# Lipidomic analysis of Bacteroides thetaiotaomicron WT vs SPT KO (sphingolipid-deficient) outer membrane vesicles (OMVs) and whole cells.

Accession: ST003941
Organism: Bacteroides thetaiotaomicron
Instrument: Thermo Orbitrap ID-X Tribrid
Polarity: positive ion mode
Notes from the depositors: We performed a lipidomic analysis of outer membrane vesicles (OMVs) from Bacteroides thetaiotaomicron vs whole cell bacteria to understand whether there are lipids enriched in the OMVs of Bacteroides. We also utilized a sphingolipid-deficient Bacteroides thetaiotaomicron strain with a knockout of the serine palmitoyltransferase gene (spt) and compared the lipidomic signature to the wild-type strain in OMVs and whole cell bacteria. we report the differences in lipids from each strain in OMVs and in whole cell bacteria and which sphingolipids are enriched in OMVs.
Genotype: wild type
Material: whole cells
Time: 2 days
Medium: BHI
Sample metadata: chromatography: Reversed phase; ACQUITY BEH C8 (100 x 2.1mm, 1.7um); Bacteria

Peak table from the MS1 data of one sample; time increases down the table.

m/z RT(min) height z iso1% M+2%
971.702 8.53 1.0e5 2 90 -
982.692 8.53 9.8e4 2 62 -
956.388 8.53 7.5e4 - - -
621.961 8.54 4.5e5 2 67 -
552.458 8.54 2.6e5 - - -
650.938 8.54 1.9e5 2 70 -
960.710 8.54 1.6e5 2 123 -
889.404 8.54 7.5e4 - - -
585.520 8.55 5.5e5 1 37 -
1204.967 8.55 3.8e5 1 62 32
1091.883 8.55 3.3e5 1 69 32
748.549 8.55 2.3e5 1 39 -
558.509 8.55 2.2e5 - - -
473.399 8.55 2.2e5 1 28 -
747.395 8.55 1.7e5 - - -
885.191 8.55 1.6e5 2 95 -
490.426 8.55 1.4e5 1 38 -
741.378 8.55 1.4e5 - - -
761.411 8.55 1.0e5 - - -
268.977 8.55 7.9e4 - - -
1137.878 8.55 7.7e4 - - -
625.435 8.55 5.2e5 1 38 11
679.407 8.55 3.9e5 1 37 -
617.437 8.55 2.9e5 1 50 -
962.803 8.55 2.3e5 1 68 22
628.410 8.55 1.1e5 1 32 -
686.568 8.55 9.0e4 - - -
755.393 8.56 1.3e5 1 50 -
588.520 8.56 9.5e4 - - -
715.379 8.56 9.4e4 1 59 -
634.427 8.56 8.9e4 - - -
693.423 8.57 2.7e5 1 41 -
806.570 8.57 1.5e5 1 56 -
783.366 8.57 1.4e5 - - -
672.455 8.57 1.0e5 - - -
559.513 8.57 8.7e4 - - -
567.421 8.57 8.3e4 - - -
764.523 8.57 7.8e4 - - -
969.764 8.58 2.5e5 - - -
648.497 8.58 1.6e5 1 52 -
797.382 8.58 1.1e5 - - -
1063.855 8.59 2.4e5 1 72 24
537.395 8.61 5.8e5 1 33 -
758.570 8.61 2.2e5 1 45 -
594.509 8.61 9.2e4 1 51 -
1149.925 8.61 8.1e4 1 74 -
618.510 8.61 4.5e5 1 42 9
738.505 8.61 1.3e5 1 38 -
599.465 8.61 1.1e5 1 58 -
1101.801 8.62 9.5e4 1 84 50
762.505 8.63 1.1e5 1 41 -
782.570 8.63 8.5e4 1 80 -
665.583 8.64 1.6e5 1 40 -
586.438 8.65 1.1e5 1 40 -
1113.925 8.66 8.3e4 1 83 -
582.509 8.66 3.6e5 1 42 10
606.509 8.66 2.6e5 1 44 -
736.487 8.67 8.0e4 1 53 -
730.470 8.68 1.3e5 1 38 -
570.386 8.68 1.0e5 1 37 -
714.505 8.68 2.7e5 1 51 -
1101.925 8.68 2.1e5 1 63 -
575.341 8.69 3.6e5 1 42 12
519.439 8.69 2.8e5 1 30 -
455.313 8.69 1.8e5 1 29 -
726.505 8.69 1.3e5 1 54 -
677.409 8.69 1.3e5 1 43 -
993.773 8.69 9.8e4 1 43 -
454.867 8.69 8.4e4 - - -
591.439 8.69 7.6e4 1 31 -
537.536 8.70 2.9e5 1 34 -
618.544 8.70 1.5e5 1 36 -
452.870 8.70 1.3e5 - - -
457.272 8.70 9.7e4 1 37 -
696.650 8.70 2.5e5 1 51 -
596.562 8.70 7.8e4 - - -
859.606 8.70 7.5e4 1 60 -
836.544 8.71 8.4e4 1 66 -
568.567 8.72 7.9e4 - - -
683.557 8.73 1.1e5 1 53 -
563.490 8.74 1.4e5 1 44 -
644.525 8.74 1.3e5 1 49 -
1115.817 8.74 7.8e4 - - -
523.495 8.74 7.6e4 - - -
535.472 8.74 1.4e5 1 46 -
311.258 8.74 7.7e4 - - -
1115.940 8.75 4.4e5 1 81 31
1125.924 8.75 9.2e4 1 62 -
585.449 8.75 8.9e4 1 47 -
609.485 8.77 2.4e5 1 37 -
1149.961 8.77 2.4e5 1 81 30
604.530 8.77 1.8e5 1 37 -
850.252 8.77 1.6e5 1 86 60
995.789 8.77 1.1e5 - - -
610.541 8.78 1.1e5 - - -
599.536 8.79 5.3e5 1 33 9
707.438 8.79 4.6e5 1 35 8
761.410 8.79 2.4e5 1 55 -
755.393 8.79 2.2e5 - - -
976.818 8.79 2.1e5 1 75 24
729.394 8.79 2.1e5 - - -
769.409 8.79 2.0e5 1 44 -
572.525 8.79 1.8e5 1 50 -
775.426 8.79 1.8e5 1 34 -
642.425 8.79 1.7e5 1 33 -
648.442 8.79 1.3e5 1 42 -
812.544 8.79 1.1e5 1 43 -
865.369 8.79 1.0e5 1 47 -
684.473 8.79 9.8e4 - - -
879.384 8.79 9.4e4 1 38 -
564.442 8.79 9.0e4 - - -
873.367 8.79 8.7e4 - - -
586.540 8.79 8.6e4 - - -
803.399 8.79 8.6e4 1 50 -
709.388 8.79 8.0e4 - - -
984.783 8.79 8.0e4 - - -
275.985 8.79 7.7e4 - - -
424.364 8.79 7.4e4 - - -
631.452 8.79 5.1e5 1 42 -
1119.914 8.79 2.8e5 1 61 38
797.381 8.79 2.2e5 1 49 -
811.397 8.79 1.9e5 1 46 -
1165.911 8.79 1.4e5 - - -
710.413 8.79 9.0e4 - - -
735.411 8.79 8.7e4 1 61 -
699.439 8.79 8.7e4 - - -
817.415 8.79 8.2e4 - - -
756.397 8.81 7.7e4 - - -
712.572 8.82 2.0e5 1 42 -
529.462 8.83 1.4e5 - - -
569.454 8.83 1.1e5 1 45 -
996.793 8.85 7.5e4 - - -
632.525 8.85 3.4e5 1 43 8
983.780 8.85 2.7e5 - - -
613.481 8.85 9.5e4 - - -
620.525 8.90 4.7e5 1 44 10
1141.957 8.90 7.6e4 1 73 47
740.521 8.92 1.4e5 1 41 -
760.586 8.92 8.9e4 1 64 -
738.588 8.94 1.4e5 1 45 -
454.867 8.94 1.1e5 - - -
533.454 8.94 2.2e5 1 31 -
859.606 8.94 8.0e4 1 53 22
455.313 8.96 2.3e5 1 28 -
452.870 8.96 1.4e5 - - -
457.272 8.96 1.2e5 1 27 -
700.234 8.97 7.9e4 1 50 -
798.646 8.98 8.0e4 1 53 -
352.925 8.99 8.7e4 - - -
605.454 8.99 8.7e4 1 37 -
549.488 9.00 1.4e5 1 32 -
790.248 9.00 8.7e4 1 69 48
768.635 9.00 8.6e4 1 68 -
1143.971 9.01 3.0e5 1 73 29
1117.956 9.02 5.7e5 1 74 33
839.429 9.02 8.2e4 - - -
653.467 9.03 5.7e5 1 42 10
613.552 9.03 4.1e5 1 46 -
645.468 9.03 3.9e5 1 37 10
721.454 9.03 3.0e5 1 50 10
1147.945 9.03 2.5e5 1 67 50
990.834 9.03 2.4e5 1 54 36
586.540 9.03 2.1e5 1 40 -
775.426 9.03 1.9e5 1 42 -
811.397 9.03 1.8e5 1 39 -
656.441 9.03 1.8e5 1 35 -
825.413 9.03 1.8e5 1 42 -
789.441 9.03 1.7e5 1 41 -
783.425 9.03 1.4e5 1 34 -
1009.804 9.03 1.4e5 1 50 29
879.384 9.03 1.4e5 1 36 -
724.429 9.03 1.1e5 1 31 -
834.601 9.03 1.0e5 1 56 -
749.427 9.03 9.5e4 - - -
757.426 9.03 9.0e4 - - -
817.414 9.03 7.7e4 1 54 -
713.455 9.03 7.6e4 - - -
707.438 9.04 5.6e5 1 37 9
743.410 9.04 1.6e5 1 33 -
769.409 9.04 1.4e5 1 66 -
1133.049 9.04 1.3e5 - - -
662.458 9.04 1.1e5 - - -
887.382 9.04 9.1e4 - - -
893.400 9.04 9.0e4 1 48 -
786.601 9.07 1.3e5 1 55 -
768.635 9.09 1.7e5 1 45 -
824.662 9.09 8.2e4 1 62 -
810.601 9.11 7.8e4 1 48 -
794.651 9.12 2.5e5 1 56 14
610.541 9.13 3.9e5 1 37 9
634.541 9.13 3.9e5 1 39 9
547.470 9.16 8.4e4 - - -
565.567 9.18 4.1e5 1 35 -
795.654 9.21 9.6e4 1 27 -
1107.950 9.21 2.6e5 1 82 30
327.289 9.21 1.0e5 - - -
563.503 9.21 8.8e4 1 43 -
971.768 9.22 5.7e5 1 71 27
598.541 9.22 5.1e5 1 43 8
589.531 9.22 3.2e5 1 35 -
1121.966 9.22 2.6e5 1 73 30
1133.966 9.22 1.5e5 1 60 23
562.519 9.22 1.5e5 1 36 -
442.868 9.22 1.3e5 - - -
966.812 9.22 1.0e5 1 60 39
1083.929 9.23 5.3e5 1 89 31
1078.974 9.23 1.2e5 1 65 -
312.910 9.24 7.9e4 - - -
587.544 9.27 2.6e5 1 18 -
1009.805 9.27 8.5e4 1 63 -
701.410 9.27 4.2e5 1 39 9
1347.882 9.27 3.3e5 1 92 37
1103.744 9.27 2.7e5 1 71 32
1253.943 9.27 2.5e5 1 80 36
1210.950 9.27 2.5e5 1 80 45
551.503 9.27 1.7e5 1 45 -
1239.927 9.27 9.0e4 1 74 45
607.391 9.27 8.3e4 1 62 -
1098.789 9.27 8.1e4 1 102 30
747.407 9.27 8.0e4 - - -
924.270 9.32 1.2e5 1 81 76
529.462 9.33 1.8e5 1 36 -
551.444 9.33 7.7e4 1 50 -
612.433 9.38 1.8e5 1 42 -
595.406 9.42 9.8e4 - - -
612.556 9.43 4.7e5 1 37 9
603.417 9.48 1.6e5 1 47 -
605.512 9.48 4.4e5 1 40 9
600.556 9.48 1.3e5 1 39 -
659.399 9.54 1.3e5 1 40 -
654.443 9.54 8.4e4 1 49 -
633.362 9.54 7.7e4 - - -
864.267 9.57 8.0e4 1 66 55
1034.775 9.60 7.5e4 - - -
593.598 9.61 1.4e5 1 43 -
717.387 9.67 8.8e4 1 69 -
701.413 9.68 5.7e5 1 45 10
579.535 9.68 1.1e5 1 36 -
619.527 9.69 3.3e5 1 44 9
998.289 9.78 1.3e5 1 83 83
298.894 9.80 1.2e5 - - -
940.680 9.95 1.2e5 1 57 27
749.449 9.98 1.1e5 - - -
374.880 9.98 8.0e4 - - -
631.404 10.01 1.7e5 1 43 16
1232.935 10.05 1.3e5 1 78 -
685.415 10.06 3.9e5 1 45 10
607.566 10.07 1.8e5 1 43 -
642.603 10.07 1.2e5 1 39 -
474.884 10.09 1.2e5 - - -
534.326 10.16 1.1e5 2 71 -
1244.937 10.17 2.2e5 1 76 -
1067.645 10.17 8.6e4 1 70 -
334.865 10.17 8.4e4 - - -
758.223 10.19 5.3e5 1 66 48
1230.921 10.19 8.0e4 - - -
1246.952 10.19 4.1e5 1 71 28
642.953 10.19 1.3e5 2 69 -
1072.309 10.20 1.3e5 1 85 74
366.882 10.21 9.4e4 - - -
589.517 10.21 7.6e4 - - -
1255.953 10.24 1.1e5 1 77 28
1258.953 10.32 4.4e5 1 77 -
1282.949 10.32 1.4e5 1 72 30
1298.914 10.32 8.8e4 1 81 38
1263.977 10.32 7.7e4 - - -
1186.826 10.33 5.2e5 1 78 32
668.934 10.33 9.1e4 1 29 -
421.111 10.33 8.0e4 - - -
649.961 10.34 2.5e5 2 62 -
1191.782 10.34 1.8e5 1 74 32
1207.747 10.34 1.2e5 1 68 31
1262.974 10.35 2.5e5 - - -
698.256 10.36 1.6e5 1 61 42
641.946 10.36 8.7e4 - - -
1269.969 10.37 9.5e4 1 79 37
854.691 10.38 1.4e5 1 50 17
470.840 10.38 8.6e4 - - -
749.548 10.39 1.1e5 1 51 -
744.593 10.39 9.7e4 1 43 -
1050.753 10.40 9.2e4 1 66 23
655.961 10.46 1.6e5 - - -
1272.968 10.46 4.8e5 1 81 -
1294.950 10.46 7.6e4 1 89 -
1296.964 10.47 1.6e5 1 80 34
1313.934 10.47 7.6e4 1 59 -
656.969 10.48 2.9e5 2 70 -
656.463 10.48 1.3e5 - - -
675.942 10.48 1.0e5 2 77 -
1312.930 10.50 1.2e5 - - -
1280.934 10.51 7.4e4 - - -
1030.724 10.53 1.7e5 1 65 25
1046.689 10.53 1.6e5 1 64 25
771.678 10.53 9.9e4 1 67 -
648.954 10.54 1.4e5 2 71 -
885.733 10.54 8.0e4 1 57 -
868.707 10.54 4.3e5 1 63 21
214.918 10.55 2.3e5 - - -
791.496 10.58 2.0e5 1 58 -
1146.327 10.58 9.7e4 1 100 103
1286.984 10.59 2.7e5 1 84 -
663.977 10.61 2.0e5 2 62 -
662.969 10.61 1.2e5 2 65 -
682.950 10.61 7.9e4 - - -
1310.980 10.62 1.3e5 1 56 -
555.511 10.64 9.7e4 1 49 -
1260.932 10.65 7.6e4 - - -
689.428 10.69 2.3e5 1 60 -
832.241 10.70 3.9e5 1 81 57
899.748 10.70 1.2e5 1 74 -
904.704 10.71 1.3e5 1 55 -
920.669 10.71 8.5e4 1 62 -
667.446 10.72 8.1e4 1 53 -
1303.014 10.75 1.3e5 1 82 36
1189.858 10.75 1.2e5 - - -
1234.898 10.75 9.0e4 - - -
1190.861 10.77 9.6e4 1 39 -
864.700 10.80 3.0e5 1 64 21
885.620 10.81 7.7e4 1 53 -
877.683 10.82 3.8e5 1 70 26
872.728 10.82 2.9e5 1 66 30
875.668 10.82 1.1e5 1 77 -
749.696 10.82 9.7e4 1 71 -
626.797 10.84 7.6e4 - - -
772.274 10.86 1.5e5 1 69 40
721.626 10.86 1.1e5 1 48 -
913.764 10.87 1.1e5 1 51 -
918.720 10.87 7.7e4 1 62 -
1219.851 10.87 7.5e4 1 49 -
643.934 10.90 9.5e4 2 69 -
1248.914 10.90 2.3e5 1 79 -
428.852 10.90 1.6e5 - - -
1087.324 10.90 9.2e4 1 58 46
739.543 10.92 2.1e5 1 50 15
734.588 10.92 1.2e5 1 53 -
1203.874 10.93 3.0e5 1 73 32
1241.821 10.94 8.2e4 - - -
1220.345 10.94 7.8e4 1 111 109
1250.922 10.95 9.6e4 1 58 -
1220.900 10.95 1.0e5 1 72 -
330.337 10.97 5.8e5 1 23 -
356.352 10.97 2.1e5 - - -
1225.855 10.97 7.4e4 - - -
490.822 11.00 9.0e4 - - -
504.838 11.01 8.1e4 - - -
1233.867 11.04 8.9e4 1 84 -
1159.848 11.06 1.1e5 - - -
651.444 11.07 1.5e5 - - -
1076.805 11.07 9.5e4 1 53 28
1262.930 11.07 4.4e5 1 73 -
1255.838 11.08 1.2e5 1 78 -
759.648 11.08 9.4e4 1 48 -
754.692 11.08 8.6e4 1 62 -
1239.871 11.09 1.1e5 1 78 34
496.839 11.09 1.0e5 - - -
1264.939 11.11 2.0e5 - - -
650.942 11.11 1.5e5 1 60 -
1217.890 11.11 5.0e5 1 71 28
1234.916 11.11 1.8e5 - - -
628.422 11.12 1.2e5 2 78 -
406.896 11.12 1.4e5 - - -
1235.920 11.13 1.4e5 - - -
425.215 11.14 1.3e5 1 25 -
1265.944 11.14 1.3e5 - - -
502.374 11.14 9.6e4 - - -
906.260 11.17 3.3e5 - - -
907.260 11.17 3.0e5 1 75 43
414.322 11.18 1.2e5 - - -
558.810 11.18 9.1e4 - - -
731.475 11.21 3.3e5 1 60 -
1175.870 11.22 1.0e5 - - -
785.663 11.22 7.4e4 1 49 -
1190.890 11.22 2.3e5 1 76 -
709.493 11.22 1.3e5 1 57 -
1195.845 11.23 1.0e5 1 80 -
1264.908 11.23 1.0e5 1 76 -
769.711 11.23 8.1e4 - - -
1173.863 11.23 3.7e5 1 72 -
1298.927 11.23 7.9e4 1 75 -
733.475 11.23 7.4e4 1 50 -
1276.945 11.24 3.9e5 1 76 -
768.530 11.24 1.2e5 - - -
1211.810 11.24 1.0e5 1 80 -
768.708 11.25 1.3e5 - - -
657.950 11.25 1.3e5 2 93 -
773.485 11.25 1.2e5 1 62 31
773.663 11.25 1.4e5 1 51 -
1247.883 11.25 1.3e5 1 69 56
1192.896 11.25 7.7e4 - - -
1202.926 11.26 2.5e5 1 72 28
458.348 11.26 1.7e5 - - -
620.940 11.26 9.5e4 2 69 -
1231.905 11.28 5.3e5 - - -
1249.935 11.28 1.6e5 1 45 -
214.918 11.29 3.0e5 - - -
1269.854 11.30 1.2e5 1 82 -
1232.908 11.31 3.7e5 1 47 -
1253.887 11.31 1.4e5 - - -
460.868 11.31 1.3e5 - - -
635.931 11.31 9.7e4 - - -
